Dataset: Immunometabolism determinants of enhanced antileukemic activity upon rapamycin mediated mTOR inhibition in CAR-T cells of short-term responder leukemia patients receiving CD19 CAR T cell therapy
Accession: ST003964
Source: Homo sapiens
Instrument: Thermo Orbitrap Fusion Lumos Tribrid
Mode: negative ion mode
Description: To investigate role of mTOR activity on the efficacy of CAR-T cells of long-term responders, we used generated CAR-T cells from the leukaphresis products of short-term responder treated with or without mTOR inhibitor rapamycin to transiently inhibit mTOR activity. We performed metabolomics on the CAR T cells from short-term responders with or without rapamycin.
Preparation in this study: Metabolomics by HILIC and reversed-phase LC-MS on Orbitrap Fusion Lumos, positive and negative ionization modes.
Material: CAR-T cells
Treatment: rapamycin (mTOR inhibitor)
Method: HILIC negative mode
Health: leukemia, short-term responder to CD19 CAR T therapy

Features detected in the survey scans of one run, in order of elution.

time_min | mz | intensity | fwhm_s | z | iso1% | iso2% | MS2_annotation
1.17 | 156.9447 | 1.0e6 | 11 | - | - | - |
1.17 | 99.9258 | 9.1e5 | 5 | - | - | - |
1.17 | 102.0098 | 6.8e5 | 4 | - | - | - |
1.17 | 249.1498 | 6.6e5 | 3 | - | - | - |
1.17 | 118.9269 | 6.3e5 | 5 | - | - | - |
1.18 | 293.1758 | 2.0e7 | 4 | 1 | 18 | 2 | C17H25O4-
1.18 | 445.1996 | 1.7e7 | 3 | 1 | 23 | 4 |
1.18 | 355.1681 | 3.0e6 | 3 | 1 | 21 | - |
1.18 | 421.1552 | 2.5e6 | 2 | - | - | - |
1.18 | 428.1844 | 1.7e6 | 2 | 1 | 30 | - |
1.18 | 271.2279 | 1.5e6 | 3 | 1 | 20 | - |
1.18 | 385.1786 | 1.3e6 | 3 | 1 | 24 | - |
1.18 | 191.0198 | 7.1e5 | 8 | - | - | - |
1.18 | 423.1523 | 6.7e5 | 2 | - | - | - |
1.19 | 236.1054 | 4.5e6 | 3 | 1 | 12 | - |
1.19 | 491.3590 | 3.3e6 | 3 | 1 | 27 | 5 |
1.19 | 221.1547 | 3.0e6 | 4 | 1 | 15 | - |
1.19 | 309.1709 | 2.9e6 | 4 | 1 | 19 | - | C17H25O5-
1.19 | 220.1469 | 1.0e6 | 3 | - | - | - |
1.19 | 121.0295 | 8.0e5 | 6 | - | - | - |
1.19 | 171.1027 | 6.5e5 | 8 | - | - | - |
1.19 | 242.1762 | 6.0e5 | 6 | 1 | 14 | - |
1.20 | 401.0409 | 1.6e6 | 3 | 1 | 13 | - |
1.20 | 73.0295 | 1.0e6 | 29 | - | - | - |
1.20 | 747.5181 | 9.0e5 | 4 | - | - | - |
1.20 | 411.2392 | 7.0e5 | 3 | 1 | 25 | - |
1.20 | 132.9234 | 6.9e5 | 4 | - | - | - |
1.21 | 750.5440 | 2.2e6 | 4 | 1 | 48 | 28 | C43H78NO7P [M-H]-
1.21 | 748.5280 | 2.1e6 | 4 | 1 | 43 | - | C43H75NO7P-
1.21 | 746.5137 | 9.3e5 | 3 | - | - | - |
1.21 | 774.5441 | 7.7e5 | 4 | 1 | 57 | - |
1.21 | 776.5591 | 6.7e5 | 4 | 1 | 45 | - |
1.22 | 722.5138 | 2.7e6 | 4 | 1 | 41 | 25 | C41H74NO7P [M-H]-
1.22 | 766.5397 | 2.5e6 | 4 | 1 | 48 | 25 |
1.22 | 744.5553 | 1.2e6 | 5 | 1 | 50 | 8 |
1.22 | 792.5756 | 1.0e6 | 3 | 1 | 51 | 38 |
1.22 | 742.5401 | 9.5e5 | 4 | 1 | 47 | - |
1.22 | 700.5293 | 5.5e5 | 4 | 1 | 42 | 28 |
1.27 | 341.9661 | 7.9e5 | 6 | 1 | 14 | - |
1.27 | 134.8946 | 7.8e5 | 3 | - | - | - |
1.30 | 100.9337 | 5.1e6 | 11 | - | - | - |
1.30 | 130.9442 | 4.1e6 | 11 | - | - | - |
1.30 | 115.9207 | 2.1e6 | 11 | - | - | - |
1.30 | 132.9235 | 1.0e6 | 9 | - | - | - |
1.31 | 101.9338 | 6.0e5 | 10 | - | - | - |
1.32 | 141.0170 | 2.0e6 | 27 | 1 | 5 | - | C4H6NaO4-
1.32 | 761.5821 | 1.3e6 | 5 | 1 | 41 | 28 |
1.32 | 239.0327 | 7.3e5 | 13 | 1 | 9 | - |
1.33 | 134.0473 | 8.5e5 | 20 | 1 | 7 | - |
1.35 | 297.1529 | 1.0e6 | 9 | 1 | 15 | - | C16H25O3S-
1.36 | 311.1687 | 1.9e6 | 224 | 1 | 17 | 5 | C17H27O3S-
1.36 | 119.0170 | 1.5e6 | 18 | 1 | 4 | 4 |
1.38 | 155.0018 | 2.1e6 | 12 | 1 | 3 | - |
1.38 | 179.0382 | 7.4e5 | 18 | - | - | - |
1.39 | 82.9542 | 6.0e5 | 5 | - | - | - |
1.40 | 85.0044 | 2.0e6 | 6 | 1 | 2 | - | C2HN2O2-
1.44 | 290.9686 | 5.6e5 | 6 | 1 | 11 | - |
1.46 | 99.0201 | 1.3e6 | 5 | 1 | 3 | - | C3H3N2O2-
1.49 | 242.1762 | 6.3e5 | 16 | 1 | 16 | - |
1.50 | 155.0018 | 2.0e6 | 2 | - | - | - |
1.50 | 117.9287 | 1.2e6 | 11 | - | - | - |
1.52 | 325.1844 | 2.1e6 | 233 | 1 | 18 | - | C18H29O3S-
1.52 | 199.0071 | 1.2e6 | 5 | 1 | 9 | 3 |
1.53 | 116.9286 | 1.3e7 | 13 | - | - | - |
1.53 | 110.9758 | 7.5e5 | 2 | - | - | - |
1.53 | 94.9807 | 5.7e5 | 18 | - | - | - |
1.54 | 283.2643 | 1.4e7 | 16 | 1 | 19 | 2 | C18H35O2-
1.54 | 255.2330 | 8.4e6 | 15 | 1 | 18 | 2 |
1.54 | 288.9957 | 6.6e6 | 390 | - | - | - |
1.54 | 117.9287 | 1.5e6 | 4 | 1 | 8 | - |
1.54 | 114.9341 | 7.4e5 | 12 | - | - | - |
1.54 | 339.2000 | 6.7e5 | 227 | 1 | 20 | 6 |
1.55 | 110.9759 | 1.2e6 | 4 | - | - | - |
1.58 | 158.9391 | 8.7e6 | 19 | - | - | - |
1.58 | 159.9393 | 1.0e6 | 13 | - | - | - |
1.61 | 112.9857 | 1.4e7 | 93 | - | - | - | C2F3O2-
1.61 | 182.9886 | 6.1e6 | 349 | - | - | - | C3HF6O2-
1.61 | 293.1757 | 5.1e6 | 6 | 1 | 18 | 2 | C17H25O4-
1.61 | 236.1054 | 1.2e6 | 4 | 1 | 11 | - |
1.61 | 221.1547 | 9.1e5 | 4 | 1 | 15 | - |
1.61 | 356.1715 | 8.6e5 | 4 | 1 | 17 | - |
1.61 | 309.1709 | 5.6e5 | 5 | 1 | 19 | - | C17H25O5-
1.62 | 171.1027 | 9.7e5 | 5 | 1 | 9 | - |
1.69 | 119.0170 | 5.5e5 | 3 | - | - | - |
1.71 | 161.9136 | 1.5e6 | 12 | - | - | - |
1.72 | 290.9686 | 1.2e6 | 17 | 1 | 12 | - |
1.73 | 146.9660 | 2.7e6 | 13 | - | - | - |
1.76 | 134.8947 | 7.9e5 | 6 | - | - | - |
1.80 | 158.9391 | 7.0e6 | 4 | - | - | - |
1.83 | 155.0018 | 1.6e6 | 5 | - | - | - |
1.85 | 158.9391 | 8.1e6 | 3 | - | - | - |
1.85 | 242.1762 | 3.2e6 | 6 | 1 | 13 | - |
1.89 | 158.9391 | 8.9e6 | 3 | - | - | - |
1.89 | 155.0018 | 1.7e6 | 4 | - | - | - |
1.89 | 117.9287 | 1.1e6 | 3 | - | - | - |
1.91 | 132.0762 | 1.1e6 | 3 | - | - | - |
1.94 | 117.9287 | 1.1e6 | 2 | - | - | - |
1.96 | 155.0018 | 1.8e6 | 7 | - | - | - |
1.97 | 158.9391 | 1.0e7 | 5 | - | - | - |
1.98 | 132.0762 | 2.9e6 | 6 | - | - | - |
2.00 | 117.9287 | 1.2e6 | 4 | - | - | - |
2.04 | 158.9391 | 1.0e7 | 5 | - | - | - |
2.05 | 117.9287 | 1.3e6 | 4 | - | - | - |
2.06 | 297.1343 | 2.1e6 | 10 | 1 | 17 | 2 | C15H21O6-
2.08 | 155.0018 | 1.8e6 | 3 | - | - | - |
2.09 | 116.9286 | 1.1e7 | 3 | - | - | - |
2.11 | 158.9391 | 1.0e7 | 3 | - | - | - |
2.12 | 141.0169 | 2.0e6 | 101 | - | - | - | C4H6NaO4-
2.15 | 155.0018 | 1.8e6 | 2 | - | - | - |
2.21 | 158.9391 | 1.1e7 | 7 | - | - | - |
2.21 | 155.0018 | 1.9e6 | 5 | - | - | - |
2.21 | 117.9287 | 1.4e6 | 9 | - | - | - |
2.26 | 159.9392 | 1.3e6 | 33 | - | - | - |
2.28 | 156.9447 | 5.9e5 | 197 | - | - | - |
2.31 | 158.9391 | 1.1e7 | 6 | - | - | - |
2.34 | 159.9392 | 1.3e6 | 5 | - | - | - |
2.34 | 119.0170 | 1.2e6 | 75 | - | - | - |
2.44 | 158.9391 | 1.1e7 | 7 | 1 | 2 | - |
2.44 | 159.9392 | 1.3e6 | 7 | - | - | - |
2.44 | 121.0295 | 6.7e5 | 101 | - | - | - |
2.45 | 117.9287 | 1.3e6 | 7 | - | - | - |
2.54 | 155.0018 | 1.8e6 | 2 | - | - | - |
2.54 | 129.0558 | 1.3e6 | 43 | - | - | - |
2.56 | 261.1343 | 9.3e5 | 11 | 1 | 14 | - | C12H21O6-
2.56 | 155.0018 | 1.8e6 | 4 | - | - | - |
2.56 | 159.9392 | 1.3e6 | 9 | - | - | - |
2.56 | 111.0201 | 6.5e5 | 9 | 1 | 4 | - |
2.59 | 87.0088 | 5.8e5 | 29 | - | - | - | C3H3O3-
2.60 | 158.9391 | 1.1e7 | 7 | - | - | - |
2.61 | 117.9287 | 1.3e6 | 4 | - | - | - |
2.62 | 75.0088 | 9.5e5 | 47 | - | - | - |
2.66 | 168.0666 | 7.0e5 | 20 | 1 | 9 | - | pyridoxine, C8H11NO3 [M-H]-
2.69 | 87.0088 | 6.3e5 | 6 | - | - | - |
2.70 | 129.0557 | 2.1e6 | 18 | - | - | - |
2.72 | 207.0510 | 6.0e5 | 22 | 1 | 8 | - | C7H11O7-
2.75 | 158.9391 | 1.1e7 | 10 | - | - | - |
2.77 | 85.0044 | 9.2e5 | 52 | - | - | - | C2HN2O2-
2.83 | 158.9391 | 1.0e7 | 4 | - | - | - |
2.84 | 101.0245 | 5.6e5 | 66 | - | - | - |
2.85 | 119.9761 | 1.2e6 | 19 | - | - | - |
2.89 | 112.9857 | 1.1e7 | 23 | - | - | - |
2.89 | 155.0018 | 1.6e6 | 6 | - | - | - |
2.90 | 158.9391 | 1.0e7 | 7 | - | - | - |
2.90 | 117.9287 | 1.3e6 | 10 | - | - | - |
2.90 | 134.8947 | 7.3e5 | 78 | - | - | - |
2.90 | 132.8679 | 5.6e5 | 29 | - | - | - |
2.93 | 131.0350 | 9.8e5 | 11 | - | - | - |
2.94 | 213.0171 | 9.8e5 | 60 | - | - | - |
2.96 | 155.0018 | 1.5e6 | 4 | - | - | - |
2.98 | 177.0405 | 6.8e5 | 64 | - | - | - |
2.99 | 122.9758 | 7.1e5 | 14 | - | - | - | C2H3O4S-
3.01 | 80.9169 | 3.2e6 | 3 | - | - | - |
3.02 | 158.9391 | 1.0e7 | 2 | - | - | - |
3.02 | 78.9189 | 3.1e6 | 3 | - | - | - |
3.02 | 155.0018 | 1.5e6 | 17 | - | - | - |
3.02 | 131.0350 | 1.1e6 | 6 | - | - | - |
3.06 | 80.9169 | 4.7e6 | 2 | - | - | - |
3.08 | 80.9169 | 5.6e6 | 3 | - | - | - |
3.08 | 115.0401 | 5.5e5 | 79 | - | - | - |
3.10 | 78.9189 | 6.2e6 | 2 | - | - | - |
3.12 | 80.9169 | 7.8e6 | 3 | - | - | - |
3.16 | 80.9168 | 8.6e6 | 3 | - | - | - |
3.18 | 116.9286 | 9.1e6 | 2 | - | - | - |
3.25 | 78.9189 | 9.1e6 | 4 | - | - | - |
3.26 | 78.9189 | 9.0e6 | 3 | - | - | - |
3.26 | 222.7648 | 6.6e5 | 18 | - | - | - |
3.26 | 169.8496 | 6.1e5 | 22 | - | - | - |
3.26 | 178.8442 | 5.9e5 | 16 | - | - | - |
3.27 | 112.9857 | 1.1e7 | 8 | - | - | - |
3.27 | 80.9168 | 1.0e7 | 7 | - | - | - |
3.27 | 122.9758 | 1.6e6 | 13 | - | - | - | C2H3O4S-
3.27 | 131.0350 | 1.3e6 | 15 | 1 | 6 | - |
3.30 | 80.9170 | 8.8e6 | 3 | - | - | - |
3.30 | 78.9189 | 8.1e6 | 6 | - | - | - |
3.32 | 80.9168 | 9.0e6 | 6 | - | - | - |
3.32 | 353.0490 | 2.5e6 | 24 | 1 | 20 | 4 |
3.32 | 113.0244 | 2.0e6 | 60 | - | - | - |
3.32 | 129.0557 | 1.3e6 | 15 | - | - | - | C6H9O3-
3.33 | 155.0018 | 1.4e6 | 8 | - | - | - |
3.39 | 158.9391 | 9.3e6 | 7 | - | - | - |
3.43 | 158.9391 | 9.6e6 | 19 | - | - | - |
3.43 | 87.0088 | 1.5e6 | 68 | - | - | - | C3H3O3-
3.43 | 117.9287 | 1.2e6 | 23 | - | - | - |
3.45 | 155.0018 | 1.5e6 | 2 | - | - | - |
3.45 | 131.0350 | 1.2e6 | 13 | - | - | - |
3.49 | 117.9287 | 1.2e6 | 19 | - | - | - |
3.52 | 155.0018 | 1.5e6 | 5 | - | - | - |
3.57 | 131.0350 | 1.1e6 | 20 | - | - | - |
3.58 | 112.9857 | 1.1e7 | 20 | - | - | - |
3.59 | 155.0018 | 1.5e6 | 14 | - | - | - |
3.62 | 119.0170 | 9.7e5 | 33 | - | - | - |
3.77 | 333.0029 | 5.5e5 | 66 | - | - | - |
3.78 | 112.9857 | 1.1e7 | 12 | - | - | - | C2F3O2-
3.78 | 158.9391 | 9.4e6 | 68 | - | - | - |
3.81 | 447.1346 | 5.6e5 | 14 | 1 | 22 | - |
3.82 | 122.9758 | 5.2e6 | 26 | - | - | - | C2H3O4S-
3.85 | 164.0434 | 1.1e7 | 69 | 1 | 9 | - |
3.89 | 112.9857 | 1.1e7 | 3 | - | - | - | C2F3O2-
3.89 | 92.0587 | 1.8e6 | 69 | - | - | - |
3.95 | 122.0840 | 2.7e6 | 7 | - | - | - |
4.06 | 129.0557 | 1.7e6 | 27 | - | - | - | C6H9O3-
4.11 | 141.0169 | 1.4e6 | 27 | - | - | - |
4.14 | 122.9758 | 6.3e6 | 2 | - | - | - | C2H3O4S-
4.15 | 112.9857 | 1.1e7 | 4 | - | - | - | C2F3O2-
4.21 | 112.9857 | 1.1e7 | 2 | - | - | - | C2F3O2-
4.29 | 116.9286 | 6.8e6 | 2 | - | - | - |
4.29 | 122.9758 | 6.4e6 | 2 | - | - | - | C2H3O4S-
4.29 | 122.0842 | 4.9e6 | 5 | - | - | - |
4.30 | 164.0433 | 3.7e6 | 16 | - | - | - |
4.31 | 112.9857 | 1.1e7 | 8 | - | - | - | C2F3O2-
4.31 | 160.9356 | 2.6e6 | 56 | - | - | - |
4.31 | 129.0557 | 1.5e6 | 15 | - | - | - | C6H9O3-
4.31 | 119.0170 | 9.3e5 | 17 | - | - | - |
4.32 | 159.9392 | 1.6e6 | 125 | - | - | - |
4.34 | 122.0840 | 5.3e6 | 26 | - | - | - |
4.41 | 141.0169 | 1.5e6 | 35 | - | - | - |
4.42 | 112.9857 | 1.1e7 | 4 | - | - | - | C2F3O2-
4.42 | 163.0183 | 6.7e5 | 27 | - | - | - | C4H7N2O3S-
4.45 | 112.9857 | 1.1e7 | 5 | - | - | - | C2F3O2-
4.45 | 122.9758 | 7.1e6 | 2 | - | - | - | C2H3O4S-
4.45 | 116.9286 | 6.9e6 | 2 | - | - | - |
4.47 | 119.0170 | 9.5e5 | 49 | - | - | - |
4.62 | 112.9857 | 1.1e7 | 8 | - | - | - | C2F3O2-
4.71 | 155.0018 | 1.5e6 | 31 | - | - | - |
4.72 | 112.9857 | 1.2e7 | 23 | - | - | - | C2F3O2-
4.76 | 159.9392 | 1.3e6 | 3 | - | - | - |
4.78 | 122.0840 | 4.6e6 | 5 | - | - | - |
4.81 | 160.9356 | 1.8e6 | 20 | - | - | - |
4.82 | 159.9392 | 1.4e6 | 6 | - | - | - |
4.83 | 122.0840 | 4.8e6 | 4 | - | - | - |
4.83 | 155.0018 | 1.5e6 | 4 | - | - | - |
4.88 | 158.9392 | 7.5e6 | 2 | - | - | - |
4.90 | 158.9391 | 7.3e6 | 4 | - | - | - |
4.95 | 122.9758 | 9.1e6 | 3 | - | - | - | C2H3O4S-
4.95 | 116.9287 | 5.8e6 | 3 | - | - | - |
4.98 | 155.0018 | 1.4e6 | 2 | - | - | - |
5.00 | 155.0018 | 1.3e6 | 7 | - | - | - |
5.01 | 158.9391 | 6.9e6 | 27 | - | - | - |
5.01 | 141.0169 | 1.2e6 | 10 | - | - | - |
5.02 | 122.0842 | 5.1e6 | 2 | - | - | - |
5.02 | 181.0718 | 6.0e5 | 15 | 1 | 8 | - | C6H13O6-
5.07 | 94.9808 | 9.2e5 | 107 | - | - | - | CH3O3S-
5.11 | 116.9287 | 5.4e6 | 3 | - | - | - |
5.11 | 122.0841 | 5.3e6 | 4 | - | - | - |
5.24 | 178.0510 | 1.5e6 | 36 | - | - | - | 4-Acetamidobenzoic acid, C9H9NO3 [M-H]-
5.32 | 750.5449 | 7.4e5 | 18 | 1 | 47 | - | C43H78NO7P [M-H]-
5.32 | 87.0088 | 7.1e5 | 9 | - | - | - | C3H3O3-
5.42 | 87.0088 | 7.3e5 | 7 | - | - | - | C3H3O3-
5.42 | 112.0517 | 6.9e5 | 19 | 1 | 5 | - |
5.46 | 122.9757 | 1.2e7 | 86 | - | - | - | C2H3O4S-
5.46 | 94.9808 | 1.0e6 | 124 | - | - | - | CH3O3S-
5.46 | 124.9715 | 5.9e5 | 123 | - | - | - |
5.46 | 115.0401 | 5.8e5 | 11 | - | - | - |
5.50 | 79.9574 | 6.7e5 | 141 | - | - | - |
5.52 | 722.5143 | 9.7e5 | 15 | - | - | - | C41H74NO7P [M-H]-
5.53 | 122.0841 | 9.5e6 | 42 | 1 | 6 | 1 |
5.67 | 135.0312 | 2.3e6 | 16 | 1 | 6 | - | C5H3N4O-
5.80 | 119.0170 | 7.2e5 | 37 | - | - | - |
5.89 | 119.0170 | 7.7e5 | 6 | - | - | - |
5.92 | 766.5403 | 1.3e6 | 15 | 1 | 45 | - |
5.92 | 140.9863 | 5.7e5 | 70 | - | - | - | C2H5O5S-
5.96 | 112.9857 | 1.1e7 | 89 | - | - | - | C2F3O2-
6.01 | 155.0018 | 1.4e6 | 42 | - | - | - |
6.24 | 158.9391 | 6.2e6 | 86 | - | - | - |
6.25 | 85.0044 | 9.7e5 | 37 | - | - | - | C2HN2O2-
6.26 | 235.0758 | 5.5e5 | 34 | - | - | - | C8H15N2O4S-
6.30 | 141.0169 | 1.5e6 | 81 | - | - | - |
6.30 | 262.0867 | 6.6e5 | 38 | - | - | - | C9H16N3O4S-
6.38 | 744.5557 | 1.1e6 | 20 | 1 | 46 | 12 |
6.38 | 742.5404 | 7.5e5 | 20 | 1 | 42 | - |
6.53 | 87.0088 | 4.7e6 | 20 | 1 | 4 | - | C3H3O3-
6.53 | 141.0170 | 1.5e6 | 7 | 1 | 2 | - |
6.56 | 112.9857 | 1.0e7 | 3 | - | - | - | C2F3O2-
6.62 | 87.0088 | 4.8e6 | 6 | - | - | - | C3H3O3-
6.69 | 155.0018 | 1.5e6 | 38 | - | - | - |
6.72 | 87.0088 | 4.7e6 | 4 | - | - | - | C3H3O3-
6.73 | 155.0018 | 1.6e6 | 7 | - | - | - |
6.87 | 155.0018 | 1.6e6 | 5 | - | - | - |
6.89 | 87.0088 | 4.4e6 | 8 | - | - | - | C3H3O3-
6.92 | 87.0089 | 4.2e6 | 2 | - | - | - | C3H3O3-
6.93 | 122.9758 | 3.5e6 | 25 | - | - | - | C2H3O4S-
6.94 | 87.0088 | 4.3e6 | 7 | - | - | - | C3H3O3-
6.94 | 236.1055 | 7.3e5 | 334 | - | - | - |
6.94 | 141.0171 | 1.7e6 | 59 | - | - | - |
6.96 | 155.0018 | 1.6e6 | 9 | - | - | - |
7.01 | 157.0619 | 5.5e5 | 29 | 1 | 8 | - | C6H9N2O3-
7.07 | 87.0088 | 4.2e6 | 8 | - | - | - | C3H3O3-
7.07 | 73.0295 | 9.4e5 | 427 | - | - | - |
7.07 | 99.0088 | 8.5e5 | 38 | - | - | - | C4H3O3-
7.10 | 177.0405 | 5.5e5 | 59 | 1 | 8 | - |
7.11 | 119.0170 | 1.3e6 | 120 | - | - | - |
7.11 | 159.0299 | 7.8e5 | 61 | 1 | 7 | - |
7.21 | 87.0088 | 3.9e6 | 5 | - | - | - | C3H3O3-
7.21 | 99.0088 | 8.3e5 | 7 | 1 | 6 | - | C4H3O3-
7.21 | 117.0193 | 1.0e6 | 44 | 1 | 5 | - |
7.26 | 87.0088 | 3.7e6 | 21 | - | - | - | C3H3O3-
7.30 | 240.9697 | 7.6e5 | 26 | - | - | - |
7.35 | 217.0030 | 1.9e6 | 42 | - | - | - |
7.35 | 234.9759 | 1.3e6 | 32 | 1 | 6 | 38 |
7.54 | 112.9856 | 5.6e6 | 7 | - | - | - | C2F3O2-
7.61 | 141.0170 | 1.2e6 | 4 | - | - | - |
7.65 | 157.0367 | 2.6e6 | 8 | 1 | 4 | - |
7.67 | 112.9857 | 5.1e6 | 3 | - | - | - | C2F3O2-
7.73 | 112.9857 | 5.2e6 | 6 | - | - | - | C2F3O2-
7.82 | 112.9856 | 4.6e6 | 24 | - | - | - | C2F3O2-
8.02 | 151.0262 | 1.1e6 | 5 | 1 | 5 | - |
8.02 | 141.0170 | 8.0e5 | 4 | - | - | - |
8.05 | 193.0700 | 1.3e6 | 6 | 1 | 9 | - |
8.07 | 761.5824 | 1.2e6 | 3 | 1 | 45 | - |
8.07 | 141.0170 | 7.8e5 | 3 | - | - | - |
8.18 | 85.0044 | 5.6e5 | 107 | - | - | - | C2HN2O2-
8.26 | 124.9914 | 4.1e6 | 9 | 1 | 2 | 4 |
8.26 | 141.0170 | 8.3e5 | 15 | - | - | - |
8.37 | 141.0169 | 8.2e5 | 13 | - | - | - |
8.38 | 112.9856 | 3.8e6 | 10 | - | - | - | C2F3O2-
8.53 | 112.9856 | 3.5e6 | 6 | - | - | - | C2F3O2-
8.55 | 195.8110 | 2.1e6 | 3 | 1 | 2 | - |
8.55 | 152.0023 | 1.5e6 | 6 | 1 | 3 | 4 | C3H6NO4S-
8.55 | 263.9498 | 8.2e5 | 3 | 1 | 9 | 30 |
8.56 | 134.8947 | 1.1e7 | 4 | - | - | - |
8.56 | 136.8918 | 3.5e6 | 4 | - | - | - |
8.56 | 197.8080 | 2.5e6 | 3 | 1 | 2 | 45 |
8.56 | 135.8948 | 1.2e6 | 4 | - | - | - |
8.56 | 153.8686 | 9.7e5 | 3 | - | - | - |
8.56 | 92.9281 | 6.9e5 | 3 | - | - | - |
8.56 | 155.8657 | 6.2e5 | 3 | - | - | - |
8.56 | 223.0289 | 6.0e5 | 3 | - | - | - |
8.57 | 255.8222 | 1.5e6 | 4 | - | - | - |
8.58 | 257.8192 | 1.3e6 | 4 | - | - | - |
8.64 | 156.9124 | 6.0e5 | 2 | - | - | - |
8.76 | 70.9461 | 7.8e5 | 22 | - | - | - |
8.76 | 72.9431 | 7.0e5 | 21 | - | - | - |
8.78 | 134.8655 | 1.2e6 | 7 | - | - | - |
8.78 | 132.8679 | 1.1e6 | 7 | - | - | - |
8.78 | 121.0444 | 7.1e5 | 7 | 1 | 4 | - |
8.79 | 89.0245 | 9.6e5 | 2 | - | - | - | C3H5O3-
8.79 | 75.0087 | 9.4e5 | 5 | 1 | 2 | 1 |
8.79 | 151.0708 | 7.1e5 | 7 | - | - | - |
8.82 | 156.9123 | 2.2e6 | 10 | - | - | - |
8.82 | 158.9100 | 1.7e6 | 10 | - | - | - |
8.82 | 158.9390 | 1.3e6 | 6 | 1 | 2 | - |
8.82 | 112.9226 | 7.6e5 | 28 | - | - | - |
8.83 | 160.8421 | 6.8e5 | 13 | - | - | - |
8.83 | 162.8391 | 6.2e5 | 14 | - | - | - |
8.85 | 134.8947 | 8.6e6 | 4 | - | - | - |
8.85 | 135.8948 | 9.8e5 | 4 | - | - | - |
8.85 | 155.8658 | 7.7e5 | 3 | - | - | - |
8.86 | 255.8222 | 1.8e6 | 5 | - | - | - |
8.86 | 257.8192 | 1.8e6 | 5 | - | - | - |
8.86 | 259.8161 | 6.0e5 | 5 | - | - | - |
8.87 | 92.9280 | 8.2e5 | 49 | - | - | - |
8.87 | 94.9251 | 5.7e5 | 48 | - | - | - |
8.90 | 134.8947 | 1.1e7 | 15 | - | - | - |
8.90 | 136.8918 | 3.8e6 | 4 | - | - | - |
8.90 | 135.8948 | 1.3e6 | 15 | 1 | 7 | 34 |
8.90 | 223.0290 | 8.5e5 | 12 | 1 | 4 | 97 |
8.90 | 128.9993 | 5.9e5 | 10 | - | - | - |
8.93 | 136.8918 | 3.9e6 | 15 | - | - | - |
8.94 | 195.8111 | 3.4e6 | 16 | - | - | - |
8.94 | 158.9100 | 1.4e6 | 32 | - | - | - |
8.95 | 197.8080 | 4.2e6 | 16 | 1 | 2 | 48 |
8.95 | 153.8687 | 1.7e6 | 11 | - | - | - |
8.95 | 155.8658 | 1.2e6 | 9 | - | - | - |
8.97 | 89.0245 | 1.7e6 | 12 | - | - | - | C3H5O3-
8.97 | 132.9003 | 5.6e5 | 18 | - | - | - |
9.04 | 89.0244 | 1.8e7 | 5 | 1 | 0 | 1 | C3H5O3-
9.04 | 90.0277 | 6.9e5 | 5 | - | - | - |
9.04 | 243.9681 | 6.1e5 | 5 | 1 | 9 | 3 |
9.12 | 89.0245 | 2.6e6 | 3 | - | - | - | C3H5O3-
9.12 | 141.0169 | 5.8e5 | 24 | - | - | - |
9.18 | 215.0327 | 3.6e6 | 9 | 1 | 7 | 33 |
9.21 | 103.0037 | 2.0e6 | 5 | 1 | 3 | 1 | C3H3O4-
9.23 | 218.1033 | 1.2e6 | 4 | 1 | 9 | - | pantothenic acid, C9H17NO5 [M-H]-
9.24 | 116.9286 | 2.1e6 | 2 | - | - | - |
9.24 | 103.0039 | 1.8e6 | 3 | - | - | - |
9.25 | 89.0244 | 5.2e6 | 5 | - | - | - | C3H5O3-
9.31 | 89.0244 | 6.5e6 | 6 | 1 | 4 | - | C3H5O3-
9.32 | 112.9856 | 2.8e6 | 35 | - | - | - | C2F3O2-
9.33 | 171.0663 | 7.2e5 | 4 | 1 | 9 | - | C8H11O4-
9.39 | 89.0244 | 5.6e6 | 3 | - | - | - | C3H5O3-
9.40 | 182.9886 | 1.0e6 | 65 | - | - | - | C3HF6O2-
9.40 | 210.9313 | 8.4e5 | 32 | - | - | - |
9.41 | 89.0245 | 5.2e6 | 2 | - | - | - | C3H5O3-
9.42 | 208.9345 | 1.6e6 | 34 | - | - | - |
9.42 | 286.9120 | 8.1e5 | 19 | - | - | - |
9.42 | 232.9247 | 6.5e5 | 18 | - | - | - |
9.48 | 89.0245 | 3.9e6 | 3 | - | - | - | C3H5O3-
9.53 | 158.9391 | 1.2e6 | 21 | - | - | - |
9.59 | 112.9856 | 3.3e6 | 30 | 1 | 2 | - | C2F3O2-
9.60 | 134.8947 | 2.3e6 | 12 | - | - | - |
9.60 | 136.8918 | 7.5e5 | 11 | - | - | - |
9.60 | 223.0394 | 6.8e5 | 14 | 1 | 7 | - | C6H11N2O5S-
9.61 | 116.9286 | 2.7e6 | 35 | - | - | - |
9.62 | 287.9942 | 4.4e6 | 12 | 1 | 15 | 2 |
9.63 | 165.0750 | 3.5e7 | 8 | 1 | 9 | - |
9.63 | 148.0486 | 1.1e6 | 4 | 1 | 9 | - |
9.63 | 164.0719 | 8.8e5 | 8 | - | - | - |
9.63 | 119.0350 | 8.0e5 | 37 | - | - | - |
9.63 | 194.9059 | 6.6e5 | 21 | - | - | - |
9.68 | 247.0781 | 9.5e5 | 11 | - | - | - |
